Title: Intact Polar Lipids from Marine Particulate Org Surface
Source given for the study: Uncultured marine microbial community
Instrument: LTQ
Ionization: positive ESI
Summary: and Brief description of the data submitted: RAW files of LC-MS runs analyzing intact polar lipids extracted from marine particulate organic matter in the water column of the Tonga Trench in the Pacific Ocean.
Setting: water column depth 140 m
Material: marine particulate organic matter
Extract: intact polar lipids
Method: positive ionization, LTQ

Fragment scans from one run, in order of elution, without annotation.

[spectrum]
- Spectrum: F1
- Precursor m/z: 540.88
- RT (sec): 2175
154.881 = 5
177.088 = 12
199.253 = 38
206.794 = 4
220.937 = 50
242.995 = 19
253.134 = 6
256.075 = 6
265.137 = 9
287.203 = 7
295.238 = 9
309.028 = 12
310.034 = 7
324.892 = 5
333.668 = 7
353.200 = 5
355.761 = 28
371.257 = 5
384.148 = 10
385.057 = 24
392.909 = 9
397.161 = 6
399.410 = 6
406.253 = 100
414.694 = 86
421.950 = 6
447.453 = 4
464.320 = 5
465.786 = 4
473.053 = 10
477.307 = 11
491.471 = 5
496.986 = 12
503.264 = 9
517.249 = 8
520.381 = 22

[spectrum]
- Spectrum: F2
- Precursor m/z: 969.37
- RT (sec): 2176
273.205 = 11
291.207 = 72
308.939 = 60
327.320 = 20
333.068 = 20
334.238 = 24
335.165 = 28
341.169 = 12
343.162 = 72
349.228 = 26
355.315 = 24
363.018 = 29
367.284 = 11
406.455 = 19
431.466 = 13
449.141 = 24
467.299 = 29
469.326 = 65
493.202 = 21
529.213 = 26
536.914 = 19
555.637 = 11
557.164 = 22
573.301 = 43
601.155 = 11
604.949 = 16
617.356 = 22
643.489 = 16
645.684 = 16
705.205 = 100
775.234 = 12
821.369 = 19
843.407 = 67
881.301 = 79
925.419 = 32
951.204 = 19

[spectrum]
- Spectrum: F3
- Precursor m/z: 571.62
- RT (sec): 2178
177.061 = 6
199.062 = 3
221.107 = 7
243.081 = 4
265.161 = 5
273.769 = 10
309.069 = 2
333.776 = 7
341.063 = 6
353.265 = 2
356.375 = 4
378.315 = 5
385.070 = 9
386.223 = 2
397.206 = 3
399.748 = 10
421.771 = 7
428.376 = 19
436.908 = 68
464.428 = 2
509.986 = 2
519.013 = 10
520.197 = 3
541.004 = 8
547.377 = 3
553.420 = 3
554.430 = 15
562.863 = 100

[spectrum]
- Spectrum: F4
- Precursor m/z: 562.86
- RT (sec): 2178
177.095 = 15
182.979 = 4
199.011 = 9
218.954 = 4
221.104 = 44
223.195 = 5
243.095 = 18
264.810 = 10
273.123 = 4
286.762 = 5
309.035 = 12
321.975 = 4
333.655 = 14
341.249 = 16
353.254 = 9
354.373 = 5
355.697 = 29
377.729 = 15
385.120 = 20
396.988 = 8
403.406 = 4
421.455 = 9
422.341 = 11
428.180 = 54
429.072 = 6
436.715 = 100
447.457 = 6
476.381 = 4
509.755 = 6
518.760 = 20
519.469 = 5
520.270 = 5
535.320 = 4
540.813 = 10
545.245 = 5
547.128 = 19

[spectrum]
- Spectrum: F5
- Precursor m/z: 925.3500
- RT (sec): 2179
265.066 = 13
291.273 = 100
299.127 = 17
309.292 = 45
311.216 = 13
335.076 = 40
343.153 = 12
353.311 = 22
355.092 = 19
377.452 = 12
397.285 = 35
431.218 = 29
469.222 = 31
513.480 = 33
528.989 = 30
557.130 = 25
573.387 = 19
583.844 = 12
601.415 = 24
616.897 = 12
617.547 = 13
633.299 = 13
661.402 = 45
709.915 = 12
731.121 = 26
733.409 = 12
749.588 = 18
761.436 = 13
773.549 = 11
793.163 = 22
793.955 = 12
799.294 = 40
837.352 = 45
881.484 = 44
905.844 = 18
907.263 = 30

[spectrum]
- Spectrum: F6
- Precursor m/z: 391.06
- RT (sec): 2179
113.021 = 8
148.906 = 100
166.991 = 26
194.972 = 2
259.767 = 2
279.064 = 39
372.056 = 21
373.174 = 3

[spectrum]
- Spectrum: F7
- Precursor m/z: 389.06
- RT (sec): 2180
122.018 = 3
149.115 = 2
167.076 = 3
194.986 = 22
296.245 = 10
312.186 = 3
327.804 = 5
330.220 = 6
345.926 = 3
358.251 = 3
371.140 = 100
372.146 = 21
379.959 = 3

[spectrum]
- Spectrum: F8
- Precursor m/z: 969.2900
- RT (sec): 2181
273.123 = 23
291.272 = 100
304.850 = 33
308.998 = 40
317.168 = 15
333.343 = 31
334.769 = 15
335.373 = 60
350.957 = 29
353.181 = 25
355.332 = 43
371.389 = 27
425.313 = 35
431.428 = 18
441.317 = 12
455.465 = 14
466.843 = 13
475.065 = 16
495.005 = 21
529.262 = 17
557.266 = 21
573.387 = 29
575.697 = 30
601.472 = 41
660.979 = 22
661.721 = 14
687.382 = 22
749.195 = 48
775.224 = 22
825.553 = 13
843.367 = 46
881.406 = 12
925.206 = 35
950.249 = 51
951.813 = 14
959.681 = 13

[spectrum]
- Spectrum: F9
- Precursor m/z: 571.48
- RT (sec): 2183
177.087 = 8
199.210 = 3
221.069 = 9
243.072 = 5
265.103 = 4
309.149 = 3
317.703 = 5
333.662 = 8
334.325 = 3
341.184 = 7
356.245 = 3
361.877 = 3
377.793 = 25
385.203 = 10
397.156 = 4
399.815 = 11
428.232 = 18
428.884 = 7
436.856 = 98
444.280 = 2
453.185 = 4
465.280 = 3
487.403 = 2
517.138 = 3
518.704 = 6
519.381 = 7
520.345 = 2
535.096 = 2
540.842 = 10
541.540 = 4
547.286 = 4
553.198 = 4
554.144 = 11
554.799 = 12
562.711 = 100
563.369 = 9

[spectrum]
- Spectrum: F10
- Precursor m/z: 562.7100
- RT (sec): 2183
155.042 = 4
177.126 = 10
198.994 = 4
208.767 = 4
221.094 = 14
223.080 = 3
239.179 = 4
243.155 = 12
265.037 = 16
309.142 = 12
325.168 = 3
341.057 = 14
342.170 = 2
353.255 = 4
354.334 = 3
355.764 = 18
377.870 = 3
384.871 = 9
392.930 = 5
397.017 = 4
425.157 = 3
428.288 = 100
436.756 = 57
447.421 = 9
476.058 = 4
510.465 = 4
517.248 = 4
518.664 = 13
520.383 = 4
529.490 = 2
532.321 = 3
540.641 = 8
541.461 = 3
547.274 = 5

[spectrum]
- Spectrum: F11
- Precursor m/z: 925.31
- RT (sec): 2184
255.217 = 9
265.305 = 17
275.069 = 9
291.116 = 100
297.187 = 11
299.207 = 20
309.348 = 25
317.262 = 11
319.343 = 13
323.041 = 12
330.246 = 9
332.953 = 17
335.353 = 41
352.421 = 8
353.240 = 10
379.277 = 11
380.650 = 12
397.238 = 35
441.292 = 16
458.889 = 11
485.143 = 17
529.155 = 21
557.233 = 12
601.348 = 13
603.265 = 9
661.455 = 27
687.068 = 10
712.131 = 17
713.149 = 13
747.615 = 10
749.345 = 22
837.155 = 26
852.409 = 13
881.415 = 11
882.326 = 14
906.981 = 17

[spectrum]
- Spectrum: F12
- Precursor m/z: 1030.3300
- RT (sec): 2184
285.169 = 20
299.209 = 29
325.173 = 2
486.828 = 3
509.420 = 100
526.072 = 7
526.899 = 59
688.078 = 2
688.745 = 6
850.910 = 2
921.115 = 2
993.445 = 3
994.234 = 2
1002.716 = 3
1011.206 = 10
1012.272 = 6
1013.427 = 10

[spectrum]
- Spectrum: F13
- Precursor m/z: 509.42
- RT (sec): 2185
151.173 = 16
193.171 = 2
207.169 = 20
210.955 = 63
225.129 = 100
270.149 = 15
281.087 = 5
283.296 = 3
300.015 = 4

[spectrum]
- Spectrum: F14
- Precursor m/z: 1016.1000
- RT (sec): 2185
285.275 = 40
313.346 = 8
324.914 = 5
486.881 = 3
495.419 = 100
512.096 = 11
512.912 = 57
673.661 = 2
674.808 = 9
836.484 = 2
951.519 = 2
978.983 = 3
980.193 = 4
996.560 = 5
997.251 = 5
998.034 = 4
998.977 = 4

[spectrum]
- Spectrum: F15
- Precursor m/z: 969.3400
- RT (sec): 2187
265.232 = 6
281.103 = 9
291.245 = 100
298.918 = 13
309.187 = 12
317.280 = 10
335.039 = 17
352.959 = 27
379.195 = 7
387.141 = 9
405.251 = 8
441.102 = 8
449.157 = 6
465.161 = 15
469.236 = 14
485.124 = 23
498.822 = 11
506.355 = 7
511.180 = 7
529.092 = 26
531.472 = 8
557.455 = 10
617.447 = 12
625.179 = 6
635.401 = 11
661.351 = 20
725.568 = 8
768.388 = 9
791.127 = 11
793.266 = 22
837.359 = 21
843.410 = 30
881.461 = 65
904.497 = 8
925.480 = 66
950.541 = 16

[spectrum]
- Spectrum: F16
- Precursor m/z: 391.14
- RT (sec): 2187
112.950 = 8
148.913 = 100
166.950 = 28
195.060 = 3
279.053 = 37
371.985 = 21
373.310 = 3

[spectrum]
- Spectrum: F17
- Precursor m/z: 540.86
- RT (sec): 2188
177.040 = 15
199.157 = 9
221.127 = 31
243.175 = 17
264.962 = 18
309.053 = 10
330.978 = 6
340.348 = 3
341.134 = 14
347.369 = 5
362.231 = 8
362.889 = 3
370.907 = 4
377.724 = 10
385.217 = 16
386.316 = 3
397.249 = 3
399.712 = 7
403.322 = 8
406.140 = 100
406.770 = 11
414.742 = 98
420.206 = 4
429.043 = 7
457.212 = 2
459.385 = 3
476.261 = 3
496.727 = 6
503.336 = 7
517.187 = 4
518.821 = 6
520.226 = 6
532.736 = 5

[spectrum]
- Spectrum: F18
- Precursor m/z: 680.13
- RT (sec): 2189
311.947 = 3
399.389 = 4
423.304 = 4
428.451 = 3
455.399 = 6
473.148 = 3
486.923 = 22
519.371 = 5
535.381 = 3
538.422 = 5
549.384 = 3
566.747 = 5
574.955 = 12
598.175 = 4
601.527 = 3
615.260 = 9
616.036 = 5
618.460 = 5
619.425 = 12
620.293 = 7
622.643 = 9
624.632 = 5
626.899 = 100
634.546 = 4
635.286 = 6
637.864 = 4
645.100 = 16
647.369 = 4
648.026 = 6
651.396 = 4
653.598 = 5
659.578 = 8
660.728 = 5
661.406 = 77
662.953 = 33
663.628 = 35

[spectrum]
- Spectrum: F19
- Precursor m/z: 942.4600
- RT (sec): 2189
291.243 = 10
309.099 = 4
335.242 = 3
353.160 = 3
397.157 = 4
441.139 = 5
485.297 = 4
529.235 = 3
573.229 = 4
617.280 = 3
837.383 = 2
881.359 = 5
923.480 = 4
925.343 = 100
926.365 = 29

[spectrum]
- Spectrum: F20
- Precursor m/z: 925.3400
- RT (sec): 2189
265.104 = 12
291.179 = 100
299.124 = 25
307.236 = 16
317.359 = 12
319.173 = 15
333.223 = 17
335.204 = 41
343.147 = 24
352.993 = 26
387.206 = 20
397.184 = 57
399.295 = 17
441.239 = 13
443.385 = 15
449.098 = 24
475.533 = 13
485.016 = 11
529.125 = 32
557.222 = 36
573.451 = 24
617.279 = 40
646.275 = 13
661.333 = 19
705.232 = 19
709.886 = 29
710.698 = 14
774.592 = 13
775.207 = 26
807.339 = 19
819.093 = 15
837.362 = 85
881.298 = 35
882.264 = 14
906.566 = 11
907.530 = 13

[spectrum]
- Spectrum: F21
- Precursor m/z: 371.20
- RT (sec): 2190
133.003 = 72
134.173 = 4
144.930 = 8
176.958 = 100
195.126 = 15
221.230 = 14
232.132 = 5
238.924 = 8
255.916 = 3
265.141 = 33
267.088 = 16
283.209 = 34
286.939 = 10
296.160 = 7
300.127 = 6
327.285 = 21
329.275 = 6
345.783 = 5
353.045 = 22

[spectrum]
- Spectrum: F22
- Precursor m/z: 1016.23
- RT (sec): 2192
285.205 = 41
313.350 = 10
324.865 = 3
486.773 = 2
495.446 = 100
511.605 = 3
512.862 = 65
674.685 = 9

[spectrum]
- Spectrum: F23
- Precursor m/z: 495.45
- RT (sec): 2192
137.109 = 11
151.044 = 4
165.204 = 4
183.062 = 13
211.126 = 100
239.184 = 8
251.880 = 3
285.189 = 2

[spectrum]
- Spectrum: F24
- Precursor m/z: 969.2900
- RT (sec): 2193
263.010 = 29
279.244 = 20
281.199 = 23
289.183 = 59
291.292 = 81
307.015 = 42
309.269 = 86
319.383 = 35
343.166 = 32
353.215 = 86
397.244 = 100
430.965 = 29
469.433 = 24
511.029 = 19
519.583 = 23
529.212 = 38
537.189 = 17
537.852 = 35
557.606 = 16
572.973 = 29
601.239 = 27
617.304 = 61
641.285 = 21
646.335 = 21
661.577 = 34
705.285 = 66
749.490 = 83
819.384 = 27
837.730 = 48
843.105 = 48
857.904 = 23
881.232 = 85
925.338 = 42
932.201 = 70
949.605 = 23
951.507 = 20

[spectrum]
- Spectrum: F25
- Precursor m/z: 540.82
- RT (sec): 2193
155.100 = 5
177.040 = 20
195.119 = 3
199.095 = 24
221.059 = 44
230.283 = 5
243.023 = 12
265.021 = 23
295.720 = 6
297.364 = 3
303.089 = 2
309.079 = 6
341.125 = 12
353.071 = 4
356.376 = 5
362.159 = 6
377.757 = 7
385.136 = 17
391.393 = 3
397.304 = 3
399.792 = 4
406.144 = 100
406.783 = 13
414.741 = 99
415.383 = 3
441.191 = 5
447.462 = 4
459.310 = 4
485.348 = 3
496.794 = 8
502.127 = 3
503.328 = 7
508.256 = 5
516.933 = 2
518.931 = 16
520.343 = 13

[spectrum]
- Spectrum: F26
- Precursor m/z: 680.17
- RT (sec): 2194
309.340 = 7
352.006 = 9
395.198 = 7
435.419 = 8
443.031 = 7
470.957 = 10
487.052 = 20
502.836 = 8
530.570 = 9
549.454 = 7
557.252 = 13
567.144 = 8
574.957 = 26
575.693 = 10
580.143 = 16
594.189 = 9
604.960 = 7
619.209 = 14
623.148 = 8
624.893 = 20
625.700 = 13
626.912 = 56
633.625 = 8
635.121 = 10
636.167 = 13
642.995 = 11
643.963 = 13
645.094 = 10
647.361 = 8
649.337 = 8
660.797 = 20
661.401 = 100
662.249 = 57
663.239 = 35
666.726 = 15
669.893 = 6

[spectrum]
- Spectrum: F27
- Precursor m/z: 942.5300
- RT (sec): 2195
291.256 = 10
309.125 = 4
317.247 = 2
335.162 = 4
343.252 = 2
353.212 = 4
397.215 = 4
441.089 = 3
485.155 = 3
573.169 = 3
617.204 = 2
661.350 = 3
799.389 = 2
837.264 = 3
881.207 = 3
922.833 = 5
923.818 = 4
925.304 = 100
926.285 = 33

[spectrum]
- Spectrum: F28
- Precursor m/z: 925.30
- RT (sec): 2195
264.899 = 19
289.332 = 21
291.146 = 100
309.139 = 15
317.340 = 21
322.965 = 17
335.336 = 19
353.190 = 30
387.218 = 70
425.137 = 19
441.256 = 52
484.835 = 22
529.267 = 69
557.195 = 60
574.286 = 23
581.495 = 12
601.506 = 26
617.333 = 82
628.410 = 14
661.032 = 17
661.680 = 25
665.015 = 15
687.202 = 16
693.693 = 15
712.016 = 18
713.179 = 14
733.457 = 13
749.213 = 31
783.051 = 16
793.284 = 26
817.898 = 20
837.352 = 39
881.425 = 47
905.195 = 23
906.052 = 15
907.577 = 29

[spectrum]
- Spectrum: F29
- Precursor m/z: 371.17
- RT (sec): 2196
116.899 = 6
132.968 = 15
161.145 = 5
176.914 = 14
194.912 = 29
202.958 = 4
220.768 = 3
223.261 = 3
237.193 = 4
239.066 = 6
268.802 = 6
287.018 = 3
294.962 = 10
311.047 = 20
324.903 = 2
327.229 = 8
328.884 = 100
353.003 = 22
353.906 = 5
355.010 = 2

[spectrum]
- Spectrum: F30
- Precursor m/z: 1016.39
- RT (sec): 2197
285.261 = 38
313.310 = 7
324.953 = 3
486.818 = 2
495.406 = 100
512.272 = 14
512.917 = 53
673.906 = 3
674.851 = 7
